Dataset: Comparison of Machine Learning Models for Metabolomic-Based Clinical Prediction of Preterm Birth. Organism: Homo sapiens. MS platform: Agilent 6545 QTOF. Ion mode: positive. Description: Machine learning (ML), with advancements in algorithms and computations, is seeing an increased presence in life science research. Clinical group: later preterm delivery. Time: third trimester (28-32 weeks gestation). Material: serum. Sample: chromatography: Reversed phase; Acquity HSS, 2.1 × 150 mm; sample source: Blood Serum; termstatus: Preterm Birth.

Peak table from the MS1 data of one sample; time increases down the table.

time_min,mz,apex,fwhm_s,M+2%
6.92,149.540,6.6e2,4,-
6.92,332.068,5.9e2,4,-
6.92,139.006,4.5e2,2,-
6.92,257.047,4.5e2,3,-
6.92,333.122,4.5e2,2,-
6.92,310.086,4.4e2,2,-
6.92,293.135,4.4e2,13,-
6.92,97.101,4.3e2,2,-
6.93,125.096,2.9e3,3,-
6.93,132.549,2.9e3,4,-
6.93,443.194,2.8e3,2,-
6.93,282.100,1.6e3,4,-
6.93,153.091,1.5e3,3,-
6.93,238.145,1.0e3,4,-
6.93,263.124,8.7e2,5,-
6.93,162.068,8.2e2,3,-
6.93,167.065,7.5e2,4,-
6.93,355.171,6.6e2,3,-
6.93,230.174,5.5e2,3,-
6.93,309.061,5.3e2,5,-
6.93,458.158,5.2e2,2,-
6.93,274.049,4.5e2,3,-
6.93,157.122,2.4e3,4,-
6.93,112.036,1.3e3,4,-
6.93,135.080,1.1e3,4,-
6.93,107.085,9.8e2,4,-
6.93,326.051,8.0e2,5,-
6.93,492.289,5.5e2,9,-
6.94,209.117,1.5e3,4,-
6.94,142.056,1.5e3,4,-
6.94,287.080,1.1e3,4,-
6.94,288.154,5.6e2,3,-
6.94,367.171,5.3e2,13,-
6.94,304.069,4.7e2,4,-
6.94,198.185,5.9e2,3,-
6.94,281.135,5.7e2,5,-
6.95,223.093,1.7e3,4,-
6.95,514.302,5.2e2,9,-
6.96,163.038,1.5e3,4,-
6.97,251.161,1.7e3,13,-
6.97,423.197,1.4e3,4,-
6.97,279.038,1.1e3,3,-
6.97,217.046,1.1e3,4,-
6.97,158.153,9.2e2,3,-
6.97,283.114,7.3e2,3,-
6.98,355.208,1.2e3,3,-
6.99,433.239,4.6e2,7,-
6.99,367.134,4.5e2,3,-
7.00,337.161,1.8e3,8,-
7.00,267.156,5.8e2,9,-
7.02,237.109,2.3e3,4,-
7.02,209.152,4.4e2,5,-
7.03,295.114,1.3e3,4,-
7.05,186.148,7.1e2,4,-
7.05,483.254,6.1e2,4,-
7.05,173.165,5.9e2,3,-
7.05,233.114,9.4e2,9,-
7.05,339.140,4.4e2,4,-
7.06,447.291,7.6e2,6,-
7.06,283.151,7.6e2,4,-
7.06,91.054,5.1e2,4,-
7.07,292.189,4.5e2,8,-
7.08,292.151,1.8e3,3,-
7.08,140.027,1.3e3,3,-
7.08,221.114,1.3e3,6,-
7.08,230.048,8.4e2,3,-
7.08,535.343,7.3e2,9,-
7.08,133.064,6.2e2,4,-
7.08,235.026,5.0e2,4,-
7.08,151.075,4.4e2,2,-
7.08,223.130,2.4e3,3,-
7.08,160.540,8.5e2,4,-
7.08,421.182,6.9e2,4,-
7.08,214.179,4.7e2,7,-
7.08,119.086,4.3e2,5,-
7.08,291.018,4.3e2,2,-
7.09,189.022,9.2e2,3,-
7.09,222.055,8.6e2,4,-
7.09,200.073,8.2e2,4,-
7.09,491.317,4.5e2,10,-
7.09,245.112,4.3e2,4,-
7.09,307.150,4.4e2,41,-
7.10,279.155,2.3e3,5,-
7.10,253.104,1.4e3,4,-
7.10,191.163,4.5e2,3,-
7.10,274.237,1.7e3,3,-
7.11,315.176,2.2e3,4,-
7.11,211.093,4.4e2,5,-
7.11,667.421,1.2e3,9,-
7.12,585.269,1.6e3,3,-
7.12,623.396,1.3e3,9,-
7.12,579.369,1.0e3,10,-
7.13,407.202,8.4e2,4,-
7.13,265.140,8.1e2,20,-
7.14,327.176,8.0e2,4,-
7.14,142.976,1.2e3,79,-
7.14,668.425,4.3e2,10,-
7.15,367.218,1.0e3,10,-
7.15,96.960,6.0e2,60,-
7.15,755.473,5.7e2,10,-
7.15,309.129,2.3e3,4,-
7.15,389.232,1.5e3,8,-
7.15,411.245,1.5e3,9,-
7.15,117.069,5.4e2,3,-
7.16,433.259,1.4e3,10,-
7.16,145.065,7.7e2,3,-
7.16,160.956,5.6e2,74,-
7.16,711.448,9.5e2,9,-
7.16,142.041,6.1e2,3,-
7.16,279.119,5.4e2,9,-
7.17,295.069,5.5e2,3,-
7.18,205.119,7.8e2,4,-
7.18,537.301,5.4e2,2,-
7.18,359.136,2.4e3,4,-
7.18,239.163,1.5e3,3,-
7.18,171.101,1.4e3,3,-
7.18,185.569,1.0e3,3,-
7.18,398.108,8.3e2,5,-
7.18,203.093,6.6e2,4,-
7.18,609.290,6.2e2,2,-
7.18,254.247,5.7e2,4,-
7.18,381.118,5.0e2,4,-
7.18,799.500,4.4e2,7,-
7.19,227.059,2.8e3,4,-
7.19,382.143,2.2e3,4,-
7.19,320.182,1.6e3,4,-
7.19,381.187,1.4e3,4,-
7.19,158.153,1.3e3,4,-
7.19,329.103,1.3e3,3,-
7.19,328.095,1.2e3,3,-
7.19,376.126,1.1e3,4,-
7.19,455.772,7.1e2,9,-
7.19,369.122,7.1e2,4,-
7.19,331.103,5.3e2,4,-
7.19,615.308,5.0e2,2,-
7.19,125.096,1.1e3,4,-
7.19,292.211,6.8e2,3,-
7.19,404.125,6.7e2,4,-
7.19,221.153,5.7e2,3,-
7.19,295.156,4.9e2,2,-
7.20,301.198,1.8e3,5,-
7.20,354.157,4.7e2,4,-
7.20,393.187,4.6e2,4,-
7.20,373.218,9.9e2,6,-
7.20,169.595,6.3e2,4,-
7.20,315.134,4.8e2,3,-
7.21,535.286,6.6e2,8,-
7.21,626.351,5.9e2,4,-
7.21,421.181,4.6e2,4,-
7.21,455.271,1.3e3,10,-
7.21,648.334,4.4e2,4,-
7.22,252.635,6.3e2,2,-
7.22,138.549,5.7e2,4,-
7.23,223.096,2.2e3,3,-
7.23,466.314,1.2e3,4,-
7.23,223.130,9.0e2,7,-
7.23,521.310,7.5e2,9,-
7.23,160.544,5.9e2,3,-
7.23,263.088,4.7e2,4,-
7.23,430.292,4.5e2,2,-
7.24,181.085,1.8e3,3,-
7.24,488.298,1.3e3,4,-
7.24,477.284,1.1e3,10,-
7.24,543.323,5.9e2,11,-
7.24,499.297,1.0e3,9,-
7.24,391.208,7.0e2,5,-
7.24,285.166,6.2e2,7,-
7.24,253.104,4.4e2,6,-
7.25,339.176,1.3e3,5,-
7.25,233.114,9.6e2,4,-
7.25,313.160,7.7e2,3,-
7.25,375.220,6.9e2,3,-
7.25,531.282,6.0e2,3,-
7.25,217.119,5.3e2,4,-
7.25,248.116,5.2e2,3,-
7.25,369.223,4.5e2,2,-
7.25,105.033,4.3e2,5,-
7.25,565.337,4.3e2,8,-
7.26,309.166,2.5e3,3,-
7.26,172.027,1.9e3,5,-
7.26,170.083,1.8e3,4,-
7.26,175.080,7.9e2,5,-
7.26,411.197,4.6e2,5,-
7.26,195.137,4.5e2,6,-
7.26,188.000,1.8e3,4,-
7.26,313.096,1.6e3,4,-
7.26,521.262,1.4e3,3,-
7.26,327.140,1.1e3,4,-
7.26,109.101,9.6e2,5,-
7.26,490.220,8.3e2,3,-
7.26,538.252,7.8e2,3,-
7.26,230.143,7.0e2,3,-
7.26,246.118,6.9e2,3,-
7.26,190.000,6.7e2,5,-
7.26,371.098,6.6e2,4,-
7.26,388.087,5.6e2,4,-
7.26,291.155,5.4e2,41,-
7.26,405.078,5.0e2,4,-
7.26,240.129,4.9e2,2,-
7.26,318.075,4.5e2,4,-
